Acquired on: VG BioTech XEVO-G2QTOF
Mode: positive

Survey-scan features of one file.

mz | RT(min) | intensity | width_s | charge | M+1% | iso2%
358.114 | 4.33 | 1.5e3 | 3 | - | - | -
163.040 | 4.33 | 1.0e3 | 3 | 1 | 17 | -
435.024 | 4.33 | 9.5e2 | 3 | - | - | -
116.071 | 4.34 | 1.1e3 | 11 | - | - | -
648.119 | 4.43 | 8.7e2 | 1 | - | - | -
339.073 | 4.44 | 8.6e2 | 2 | - | - | -
648.128 | 4.45 | 1.1e3 | 1 | - | - | -
207.138 | 4.47 | 9.7e2 | 3 | 1 | 21 | 10
340.080 | 4.58 | 9.6e2 | 3 | - | - | -
209.154 | 4.63 | 1.3e3 | 3 | - | - | -
647.127 | 4.63 | 1.5e3 | 5 | - | - | -
465.097 | 4.67 | 1.4e3 | 2 | - | - | -
575.176 | 4.68 | 1.2e3 | 3 | - | - | -
141.959 | 4.71 | 1.0e3 | 6 | - | - | -
128.952 | 4.71 | 9.6e2 | 5 | - | - | -
647.122 | 4.77 | 8.8e2 | 1 | - | - | -
615.244 | 4.83 | 1.4e3 | 2 | - | - | -
650.290 | 4.91 | 8.5e2 | 2 | 1 | 28 | -
241.618 | 4.91 | 9.7e2 | 1 | - | - | -
649.288 | 4.92 | 2.2e3 | 2 | - | - | -
526.220 | 4.92 | 1.5e3 | 2 | 1 | 27 | -
793.332 | 4.93 | 1.5e3 | 2 | - | - | -
351.108 | 4.93 | 9.4e2 | 3 | 1 | 21 | -
241.620 | 4.93 | 8.9e2 | 1 | - | - | -
369.119 | 4.93 | 4.8e3 | 3 | 1 | 18 | -
207.066 | 4.93 | 2.4e3 | 3 | 1 | 16 | -
209.154 | 4.96 | 1.4e3 | 3 | 1 | 16 | -
457.207 | 4.96 | 9.9e2 | 2 | - | - | -
207.065 | 5.00 | 8.6e2 | 2 | 1 | 11 | -
439.195 | 5.03 | 1.0e3 | 1 | - | - | -
191.143 | 5.03 | 3.1e3 | 2 | 1 | 17 | -
575.292 | 5.08 | 1.1e3 | 0 | - | - | -
337.100 | 5.10 | 1.1e3 | 2 | - | - | -
636.280 | 5.10 | 8.6e2 | 1 | - | - | -
315.106 | 5.11 | 1.6e3 | 3 | 2 | 32 | -
307.122 | 5.11 | 8.8e2 | 1 | 2 | 33 | -
619.275 | 5.11 | 4.9e4 | 3 | 1 | 40 | 11
575.284 | 5.11 | 5.9e3 | 3 | 1 | 36 | 8
287.139 | 5.11 | 1.4e3 | 3 | - | - | -
1237.539 | 5.11 | 1.2e3 | 1 | - | - | -
336.596 | 5.11 | 1.2e3 | 3 | - | - | -
601.265 | 5.11 | 4.0e3 | 3 | 1 | 43 | -
673.196 | 5.11 | 1.1e3 | 2 | 1 | 34 | 35
512.202 | 5.11 | 1.1e3 | 3 | - | - | -
573.270 | 5.11 | 6.5e3 | 3 | 1 | 39 | -
635.271 | 5.11 | 2.0e3 | 3 | - | - | -
496.209 | 5.11 | 9.6e2 | 2 | - | - | -
328.096 | 5.12 | 1.5e3 | 3 | - | - | -
314.603 | 5.12 | 1.6e3 | 3 | - | - | -
342.263 | 5.15 | 1.1e3 | 3 | - | - | -
116.072 | 5.17 | 1.0e3 | 2 | - | - | -
325.107 | 5.18 | 1.6e3 | 2 | 1 | 24 | -
130.967 | 5.29 | 1.5e3 | 22 | 1 | 6 | -
543.207 | 5.35 | 9.2e2 | 2 | - | - | -
141.960 | 5.35 | 1.0e3 | 4 | - | - | -
191.144 | 5.35 | 1.6e3 | 3 | - | - | -
161.097 | 5.47 | 1.3e3 | 3 | - | - | -
179.107 | 5.47 | 1.0e3 | 3 | - | - | -
525.196 | 5.48 | 1.2e3 | 2 | - | - | -
191.143 | 5.49 | 2.3e3 | 3 | - | - | -
543.207 | 5.49 | 1.0e3 | 3 | - | - | -
182.985 | 5.50 | 9.2e2 | 9 | - | - | -
158.962 | 5.58 | 4.7e3 | 210 | - | - | -
649.289 | 5.59 | 1.1e3 | 2 | 1 | 36 | -
633.293 | 5.67 | 1.1e3 | 2 | - | - | -
647.274 | 5.68 | 1.9e3 | 2 | 1 | 39 | -
89.507 | 5.69 | 8.8e2 | 3 | - | - | -
182.986 | 5.82 | 9.3e2 | 16 | 1 | 8 | -
615.243 | 5.84 | 1.3e3 | 1 | - | - | -
89.507 | 5.85 | 8.7e2 | 7 | - | - | -
615.247 | 5.85 | 1.4e3 | 3 | 1 | 48 | -
89.507 | 5.91 | 9.6e2 | 1 | - | - | -
186.957 | 5.95 | 2.1e3 | 126 | 1 | 12 | -
89.507 | 5.95 | 8.7e2 | 1 | - | - | -
128.951 | 5.96 | 1.0e3 | 19 | - | - | -
89.507 | 6.11 | 8.8e2 | 3 | - | - | -
226.182 | 6.26 | 9.0e2 | 4 | - | - | -
141.959 | 6.35 | 8.6e2 | 15 | - | - | -
184.985 | 6.36 | 8.5e2 | 3 | - | - | -
182.986 | 6.37 | 8.9e2 | 3 | - | - | -
89.507 | 6.55 | 1.0e3 | 4 | - | - | -
182.986 | 6.57 | 8.8e2 | 10 | - | - | -
141.959 | 6.62 | 9.1e2 | 12 | - | - | -
110.021 | 6.69 | 2.5e3 | 205 | - | - | -
90.507 | 6.93 | 9.7e2 | 0 | - | - | -
181.123 | 6.95 | 1.3e3 | 4 | 1 | 21 | -
182.986 | 6.96 | 8.7e2 | 5 | - | - | -
184.986 | 6.98 | 8.8e2 | 10 | - | - | -
228.197 | 7.05 | 1.3e3 | 8 | - | - | -
199.134 | 7.17 | 9.3e2 | 4 | 1 | 15 | -
181.123 | 7.17 | 2.5e3 | 5 | - | - | -
184.987 | 7.18 | 9.8e2 | 2 | - | - | -
182.985 | 7.25 | 8.6e2 | 6 | - | - | -
184.987 | 7.35 | 8.8e2 | 5 | - | - | -
89.507 | 7.35 | 1.0e3 | 1 | - | - | -
90.507 | 7.36 | 1.0e3 | 4 | - | - | -
89.507 | 7.39 | 8.9e2 | 3 | - | - | -
116.072 | 7.42 | 9.9e2 | 4 | - | - | -
228.270 | 7.44 | 8.6e2 | 4 | - | - | -
90.508 | 7.57 | 1.1e3 | 1 | - | - | -
90.507 | 7.63 | 9.8e2 | 2 | - | - | -
149.024 | 7.74 | 3.2e3 | 6 | - | - | -
177.055 | 7.75 | 2.7e3 | 6 | 1 | 15 | -
490.293 | 7.77 | 1.8e3 | 6 | - | - | -
184.986 | 7.82 | 9.8e2 | 17 | - | - | -
336.291 | 7.83 | 9.0e2 | 4 | 1 | 25 | -
490.301 | 7.85 | 8.7e2 | 1 | - | - | -
325.239 | 7.87 | 9.6e2 | 6 | - | - | -
90.507 | 7.91 | 1.2e3 | 8 | - | - | -
490.294 | 7.96 | 2.4e3 | 4 | 1 | 26 | -
116.072 | 7.99 | 9.5e2 | 13 | - | - | -
139.989 | 8.02 | 1.1e3 | 16 | - | - | -
89.507 | 8.21 | 8.8e2 | 1 | - | - | -
90.503 | 8.30 | 9.2e2 | 0 | - | - | -
325.238 | 8.41 | 2.4e3 | 5 | 1 | 26 | -
233.191 | 8.42 | 1.5e3 | 4 | - | - | -
186.958 | 8.45 | 1.2e3 | 7 | - | - | -
111.523 | 8.48 | 1.1e3 | 3 | - | - | -
186.958 | 8.56 | 1.0e3 | 17 | - | - | -
364.322 | 8.58 | 3.6e3 | 5 | - | - | -
90.506 | 8.58 | 1.1e3 | 1 | - | - | -
353.269 | 8.60 | 2.5e3 | 5 | 1 | 30 | -
367.151 | 8.60 | 1.3e3 | 4 | - | - | -
365.326 | 8.60 | 9.9e2 | 3 | - | - | -
261.222 | 8.60 | 9.7e2 | 2 | - | - | -
325.238 | 8.61 | 1.8e3 | 5 | - | - | -
233.191 | 8.61 | 1.1e3 | 3 | - | - | -
367.152 | 8.65 | 9.1e2 | 1 | 1 | 30 | -
476.279 | 8.70 | 1.3e3 | 3 | - | - | -
116.072 | 8.70 | 9.2e2 | 4 | - | - | -
518.326 | 8.74 | 5.3e3 | 4 | - | - | -
519.331 | 8.75 | 1.5e3 | 3 | 1 | 25 | -
90.507 | 8.77 | 1.6e3 | 8 | - | - | -
111.522 | 8.78 | 1.4e3 | 8 | - | - | -
353.270 | 8.83 | 3.4e3 | 4 | - | - | -
261.223 | 8.83 | 1.2e3 | 4 | - | - | -
367.153 | 8.83 | 1.4e3 | 3 | 2 | 43 | -
112.520 | 8.90 | 8.9e2 | 3 | - | - | -
476.278 | 8.90 | 6.1e3 | 4 | 1 | 26 | -
492.273 | 8.94 | 1.4e3 | 5 | 1 | 34 | -
452.236 | 8.94 | 9.6e2 | 1 | - | - | -
240.099 | 8.94 | 8.9e2 | 1 | - | - | -
412.210 | 8.94 | 9.4e2 | 1 | - | - | -
518.324 | 8.94 | 3.0e4 | 4 | 1 | 30 | 7
452.242 | 8.94 | 1.2e3 | 3 | 1 | 17 | -
287.626 | 8.95 | 1.1e3 | 4 | - | - | -
286.626 | 8.95 | 1.1e3 | 3 | 2 | 30 | -
412.211 | 8.97 | 8.7e2 | 2 | - | - | -
112.520 | 9.10 | 8.8e2 | 2 | - | - | -
90.507 | 9.13 | 1.3e3 | 5 | - | - | -
116.071 | 9.19 | 8.6e2 | 6 | - | - | -
91.504 | 9.23 | 8.5e2 | 1 | - | - | -
423.275 | 9.28 | 3.6e3 | 4 | - | - | -
424.279 | 9.30 | 1.1e3 | 4 | - | - | -
91.505 | 9.33 | 8.6e2 | 2 | - | - | -
478.293 | 9.35 | 2.1e3 | 3 | 1 | 25 | -
520.341 | 9.39 | 4.6e3 | 3 | - | - | -
200.202 | 9.40 | 2.7e3 | 4 | 1 | 16 | -
521.343 | 9.41 | 1.6e3 | 4 | - | - | -
342.339 | 9.42 | 1.0e3 | 2 | 1 | 24 | -
110.021 | 9.45 | 1.4e3 | 3 | - | - | -
90.504 | 9.52 | 1.0e3 | 1 | - | - | -
478.294 | 9.58 | 6.3e3 | 3 | 1 | 30 | 6
520.340 | 9.61 | 2.2e4 | 3 | 1 | 33 | 7
452.241 | 9.61 | 1.3e3 | 3 | - | - | -
288.633 | 9.62 | 1.2e3 | 3 | - | - | -
287.633 | 9.62 | 8.7e2 | 3 | - | - | -
353.269 | 9.68 | 8.8e2 | 2 | 1 | 21 | -
91.505 | 9.73 | 8.8e2 | 2 | - | - | -
158.962 | 9.80 | 8.7e2 | 17 | - | - | -
307.228 | 9.85 | 1.5e3 | 3 | 1 | 28 | -
233.191 | 9.86 | 4.1e3 | 3 | - | - | -
215.181 | 9.86 | 2.1e3 | 3 | - | - | -
353.198 | 9.86 | 9.6e2 | 2 | - | - | -
325.238 | 9.86 | 5.5e3 | 3 | 1 | 18 | -
496.340 | 9.89 | 2.5e3 | 3 | 1 | 42 | -
233.191 | 10.02 | 9.5e2 | 3 | - | - | -
325.237 | 10.02 | 1.4e3 | 2 | - | - | -
91.504 | 10.04 | 8.5e2 | 3 | - | - | -
116.071 | 10.07 | 1.1e3 | 7 | - | - | -
456.298 | 10.08 | 1.4e3 | 2 | 1 | 14 | -
186.982 | 10.09 | 9.6e2 | 14 | - | - | -
454.292 | 10.09 | 2.8e4 | 3 | 1 | 27 | -
436.281 | 10.09 | 2.7e3 | 2 | 1 | 25 | 7
313.274 | 10.09 | 1.2e3 | 2 | - | - | -
186.980 | 10.11 | 1.0e3 | 1 | - | - | -
296.145 | 10.12 | 1.1e3 | 1 | 2 | 41 | -
240.100 | 10.12 | 9.7e2 | 2 | - | - | -
496.339 | 10.12 | 7.9e4 | 3 | 1 | 28 | 6
297.147 | 10.12 | 4.2e3 | 3 | 2 | 32 | -
991.670 | 10.12 | 1.4e3 | 1 | 1 | 50 | 14
296.147 | 10.12 | 1.3e3 | 2 | 2 | 29 | -
524.300 | 10.13 | 2.4e3 | 2 | 2 | 51 | -
298.146 | 10.13 | 1.7e3 | 3 | - | - | -
525.301 | 10.13 | 1.3e3 | 2 | 1 | 29 | -
240.098 | 10.14 | 9.6e2 | 1 | - | - | -
454.293 | 10.20 | 8.9e2 | 2 | - | - | -
129.055 | 10.22 | 2.5e3 | 2 | 1 | 9 | -
186.982 | 10.22 | 1.1e3 | 7 | - | - | -
259.191 | 10.22 | 1.8e3 | 2 | - | - | -
185.117 | 10.23 | 1.4e3 | 2 | - | - | -
111.045 | 10.23 | 1.3e3 | 2 | - | - | -
281.172 | 10.23 | 1.8e3 | 2 | - | - | -
480.308 | 10.28 | 1.4e3 | 1 | - | - | -
522.355 | 10.31 | 2.4e3 | 2 | 1 | 26 | -
522.359 | 10.33 | 9.8e2 | 1 | - | - | -
149.024 | 10.41 | 5.0e3 | 3 | 1 | 10 | -
335.260 | 10.44 | 1.2e3 | 5 | 1 | 23 | -
90.504 | 10.47 | 2.2e3 | 1 | - | - | -
335.257 | 10.47 | 8.7e2 | 2 | - | - | -
90.502 | 10.50 | 1.2e3 | 1 | - | - | -
116.071 | 10.50 | 1.2e3 | 20 | - | - | -
90.501 | 10.55 | 1.0e3 | 1 | - | - | -
251.201 | 10.56 | 1.5e3 | 2 | - | - | -
141.984 | 10.57 | 1.0e3 | 12 | - | - | -
111.021 | 10.57 | 1.5e4 | 103 | - | - | -
140.996 | 10.59 | 9.4e2 | 12 | - | - | -
223.990 | 10.60 | 9.1e2 | 9 | - | - | -
91.504 | 10.61 | 1.0e3 | 4 | - | - | -
112.019 | 10.61 | 6.7e3 | 77 | - | - | -
139.989 | 10.62 | 2.1e3 | 25 | - | - | -
186.982 | 10.62 | 1.3e3 | 19 | - | - | -
184.986 | 10.63 | 2.6e3 | 35 | - | - | -
90.506 | 10.63 | 2.5e3 | 8 | - | - | -
113.017 | 10.63 | 1.3e3 | 2 | - | - | -
112.519 | 10.64 | 1.2e3 | 6 | - | - | -
111.522 | 10.65 | 2.1e3 | 33 | - | - | -
223.990 | 10.66 | 8.8e2 | 3 | - | - | -
91.504 | 10.68 | 1.0e3 | 1 | - | - | -
353.269 | 10.73 | 1.8e3 | 2 | - | - | -
354.273 | 10.84 | 1.3e3 | 2 | - | - | -
261.222 | 10.85 | 1.9e3 | 2 | - | - | -
353.269 | 10.85 | 5.1e3 | 2 | - | - | -
199.171 | 10.89 | 1.6e3 | 3 | - | - | -
111.118 | 10.89 | 1.4e3 | 3 | - | - | -
110.021 | 10.89 | 1.5e3 | 3 | - | - | -
207.161 | 10.93 | 8.8e2 | 2 | - | - | -
282.279 | 10.93 | 1.0e3 | 6 | - | - | -
149.024 | 10.93 | 2.9e3 | 8 | - | - | -
607.257 | 10.94 | 2.1e3 | 2 | - | - | -
207.161 | 10.95 | 1.0e3 | 2 | - | - | -
336.327 | 10.96 | 1.6e3 | 2 | 1 | 21 | -
279.094 | 10.96 | 9.0e2 | 4 | - | - | -
338.342 | 10.96 | 1.7e3 | 9 | - | - | -
228.233 | 10.97 | 9.5e2 | 2 | - | - | -
171.150 | 10.97 | 1.8e3 | 10 | 1 | 10 | -
187.126 | 10.97 | 1.0e3 | 7 | - | - | -
556.443 | 10.97 | 9.9e2 | 2 | - | - | -
600.469 | 10.97 | 8.5e2 | 2 | 1 | 29 | -
263.236 | 10.98 | 3.0e3 | 1 | 1 | 24 | -
280.264 | 10.98 | 8.6e3 | 1 | 1 | 21 | -
263.238 | 10.98 | 3.1e3 | 1 | 1 | 23 | -
245.226 | 10.98 | 1.4e3 | 2 | 1 | 20 | -
188.958 | 10.98 | 8.7e2 | 1 | - | - | -
512.415 | 10.99 | 1.6e3 | 2 | 1 | 39 | -
435.290 | 10.99 | 1.1e3 | 2 | - | - | -
540.449 | 10.99 | 8.5e2 | 2 | 1 | 30 | -
181.123 | 10.99 | 5.2e3 | 2 | 1 | 15 | -
599.410 | 10.99 | 3.4e3 | 2 | 1 | 47 | 15
163.112 | 10.99 | 1.4e3 | 1 | 1 | 14 | -
381.242 | 10.99 | 1.8e3 | 2 | - | - | -
468.389 | 10.99 | 1.8e3 | 2 | 1 | 38 | -
496.421 | 10.99 | 1.8e3 | 2 | 1 | 26 | -
451.363 | 10.99 | 1.2e3 | 1 | 1 | 43 | -
438.376 | 10.99 | 1.2e3 | 0 | - | - | -
452.393 | 11.00 | 3.5e3 | 2 | 1 | 31 | 6
438.379 | 11.00 | 1.2e3 | 2 | - | - | -
407.336 | 11.00 | 2.1e3 | 2 | - | - | -
424.362 | 11.00 | 2.0e3 | 1 | 1 | 36 | -
364.343 | 11.00 | 1.3e3 | 2 | - | - | -
363.310 | 11.01 | 4.0e3 | 1 | 1 | 23 | -
408.368 | 11.01 | 3.2e3 | 1 | 1 | 26 | -
170.097 | 11.01 | 1.3e3 | 9 | - | - | -
319.284 | 11.01 | 2.1e3 | 2 | 1 | 21 | -
421.351 | 11.01 | 9.6e2 | 3 | 1 | 31 | -
482.401 | 11.01 | 1.5e3 | 3 | - | - | -
207.160 | 11.02 | 1.1e3 | 5 | - | - | -
149.931 | 11.02 | 9.1e2 | 4 | - | - | -
614.485 | 11.03 | 8.9e2 | 2 | - | - | -
163.112 | 11.03 | 1.1e3 | 2 | - | - | -
279.231 | 11.04 | 1.7e3 | 1 | - | - | -
352.323 | 11.04 | 9.2e2 | 2 | 1 | 33 | -
101.072 | 11.04 | 2.1e3 | 15 | 1 | 7 | -
570.457 | 11.04 | 1.7e3 | 3 | 1 | 33 | -
661.408 | 11.04 | 1.0e3 | 2 | - | - | -
352.319 | 11.04 | 1.0e3 | 2 | 1 | 30 | -
526.430 | 11.04 | 2.3e3 | 4 | - | - | -
662.413 | 11.05 | 8.6e2 | 2 | - | - | -
615.404 | 11.05 | 4.2e3 | 2 | - | - | -
381.242 | 11.05 | 2.0e3 | 3 | - | - | -
315.195 | 11.05 | 9.2e2 | 3 | - | - | -
599.409 | 11.05 | 8.2e3 | 2 | 1 | 46 | 17
616.409 | 11.05 | 2.9e3 | 2 | - | - | -
144.983 | 11.05 | 2.5e3 | 15 | - | - | -
465.377 | 11.05 | 1.1e3 | 3 | - | - | -
510.435 | 11.05 | 3.3e3 | 3 | - | - | -
482.404 | 11.05 | 2.3e3 | 4 | 1 | 35 | -
617.417 | 11.05 | 2.0e3 | 2 | 1 | 37 | -
554.460 | 11.06 | 1.6e3 | 4 | - | - | -
511.439 | 11.06 | 9.0e2 | 5 | - | - | -
438.378 | 11.06 | 1.6e3 | 3 | - | - | -
467.412 | 11.06 | 1.3e3 | 3 | - | - | -
422.382 | 11.07 | 2.7e3 | 7 | 1 | 26 | -
377.326 | 11.07 | 2.1e3 | 4 | - | - | -
146.981 | 11.07 | 1.4e3 | 10 | - | - | -
466.408 | 11.07 | 3.8e3 | 4 | - | - | -
421.351 | 11.08 | 1.5e3 | 4 | - | - | -
378.357 | 11.08 | 9.0e2 | 4 | 1 | 24 | -
570.461 | 11.11 | 9.1e2 | 1 | - | - | -
526.434 | 11.12 | 1.2e3 | 1 | - | - | -
554.462 | 11.13 | 1.1e3 | 4 | - | - | -
423.387 | 11.14 | 8.6e2 | 1 | 1 | 26 | -
599.410 | 11.18 | 1.1e3 | 3 | 1 | 47 | -
615.404 | 11.18 | 1.1e3 | 3 | 1 | 45 | -
381.242 | 11.19 | 9.5e2 | 2 | - | - | -
620.262 | 11.19 | 2.6e3 | 2 | - | - | -
621.270 | 11.19 | 9.0e3 | 2 | 1 | 41 | -
256.264 | 11.19 | 2.5e3 | 2 | 1 | 20 | -
510.433 | 11.20 | 8.8e2 | 1 | 1 | 40 | -
270.279 | 11.21 | 4.0e3 | 1 | 1 | 19 | -
279.094 | 11.22 | 8.5e2 | 8 | - | - | -
265.253 | 11.23 | 1.2e3 | 2 | - | - | -
282.279 | 11.23 | 2.0e4 | 2 | 1 | 22 | 3
592.269 | 11.27 | 1.2e3 | 2 | - | - | -
593.276 | 11.27 | 3.3e3 | 2 | 1 | 45 | -
871.573 | 11.35 | 8.6e2 | 3 | 1 | 66 | -
599.409 | 11.35 | 1.2e3 | 2 | - | - | -
871.574 | 11.38 | 8.7e2 | 3 | - | - | -
429.402 | 11.39 | 1.1e3 | 1 | - | - | -
406.331 | 11.40 | 9.3e2 | 2 | - | - | -
429.406 | 11.40 | 1.1e3 | 4 | - | - | -
436.400 | 11.40 | 9.0e2 | 2 | - | - | -
338.342 | 11.40 | 8.8e3 | 4 | 1 | 25 | 4
384.348 | 11.41 | 3.2e3 | 3 | 1 | 28 | -
599.409 | 11.45 | 9.6e2 | 3 | - | - | -
339.349 | 11.46 | 8.5e2 | 1 | - | - | -
606.283 | 11.52 | 6.5e3 | 3 | - | - | -
607.291 | 11.53 | 2.1e4 | 2 | 1 | 42 | 10
1213.570 | 11.53 | 9.6e2 | 1 | 1 | 51 | -
310.311 | 11.59 | 2.3e3 | 2 | 1 | 24 | -
229.141 | 11.60 | 1.2e3 | 15 | 1 | 8 | -
284.295 | 11.61 | 1.8e3 | 2 | - | - | -
149.024 | 11.68 | 4.2e3 | 2 | 1 | 11 | -
391.284 | 11.68 | 8.1e3 | 2 | - | - | -
436.341 | 11.68 | 8.8e2 | 3 | - | - | -
429.239 | 11.68 | 2.0e3 | 2 | - | - | -
392.287 | 11.68 | 2.1e3 | 2 | - | - | -
167.034 | 11.68 | 1.8e3 | 3 | - | - | -
413.265 | 11.68 | 1.8e3 | 2 | 1 | 33 | -
279.159 | 11.68 | 1.4e3 | 3 | - | - | -
273.168 | 11.70 | 1.1e3 | 16 | - | - | -
371.314 | 11.73 | 1.3e3 | 2 | 1 | 19 | -
273.167 | 11.76 | 1.3e3 | 3 | - | - | -
279.094 | 11.77 | 8.7e2 | 11 | - | - | -
785.460 | 11.77 | 1.6e3 | 2 | 1 | 41 | -
764.533 | 11.78 | 1.0e3 | 2 | 1 | 55 | -
585.451 | 11.78 | 1.2e3 | 2 | - | - | -
792.563 | 11.78 | 8.5e2 | 2 | - | - | -
229.142 | 11.82 | 1.2e3 | 5 | - | - | -
279.094 | 11.97 | 9.2e2 | 9 | - | - | -
229.142 | 12.00 | 1.3e3 | 9 | - | - | -
229.144 | 12.06 | 8.7e2 | 1 | - | - | -
338.342 | 12.08 | 2.3e4 | 3 | 1 | 27 | -
321.316 | 12.09 | 1.2e3 | 1 | - | - | -
228.197 | 12.09 | 1.4e3 | 3 | - | - | -
273.167 | 12.29 | 1.2e3 | 35 | - | - | -
610.185 | 12.31 | 1.1e3 | 1 | - | - | -
101.072 | 12.37 | 1.0e3 | 5 | - | - | -
229.142 | 12.40 | 1.3e3 | 30 | 1 | 15 | -
273.168 | 12.53 | 1.1e3 | 9 | - | - | -
130.160 | 12.55 | 9.5e2 | 3 | - | - | -
102.129 | 12.58 | 1.1e4 | 4 | 1 | 10 | -
105.955 | 12.59 | 1.4e3 | 4 | - | - | -
234.013 | 12.59 | 9.5e2 | 4 | - | - | -
144.983 | 12.59 | 2.1e4 | 4 | 1 | 7 | 47
204.021 | 12.59 | 8.6e2 | 3 | - | - | -
103.956 | 12.60 | 2.7e3 | 3 | 1 | 3 | -
232.015 | 12.60 | 1.9e3 | 3 | - | - | -
190.989 | 12.60 | 9.9e2 | 1 | - | - | -
102.092 | 12.63 | 8.7e2 | 5 | - | - | -
215.127 | 12.76 | 1.0e3 | 2 | 1 | 6 | -
229.142 | 12.76 | 2.5e3 | 2 | 1 | 11 | -
273.169 | 12.76 | 1.6e3 | 3 | - | - | -
284.912 | 12.77 | 3.7e3 | 1 | 1 | 17 | 42
88.077 | 12.77 | 1.3e3 | 5 | - | - | -
243.885 | 12.78 | 2.2e3 | 1 | 1 | 9 | 47
190.980 | 12.78 | 1.2e3 | 1 | - | - | -
182.023 | 12.78 | 1.1e3 | 1 | - | - | -
158.097 | 12.78 | 9.5e2 | 1 | - | - | -
184.986 | 12.78 | 7.4e4 | 1 | 1 | 7 | 42
140.996 | 12.78 | 2.2e4 | 1 | 1 | 3 | 43
139.989 | 12.78 | 2.2e4 | 1 | - | - | -
143.959 | 12.78 | 1.7e4 | 1 | 1 | 6 | 37
141.984 | 12.78 | 9.8e3 | 1 | - | - | -
188.979 | 12.78 | 5.2e3 | 1 | - | - | -
217.996 | 12.78 | 3.2e3 | 1 | 1 | 12 | 45
99.970 | 12.78 | 2.8e3 | 1 | - | - | -
381.081 | 12.78 | 2.3e3 | 1 | - | - | -
125.973 | 12.78 | 1.9e3 | 1 | - | - | -
98.962 | 12.78 | 1.4e3 | 1 | - | - | -
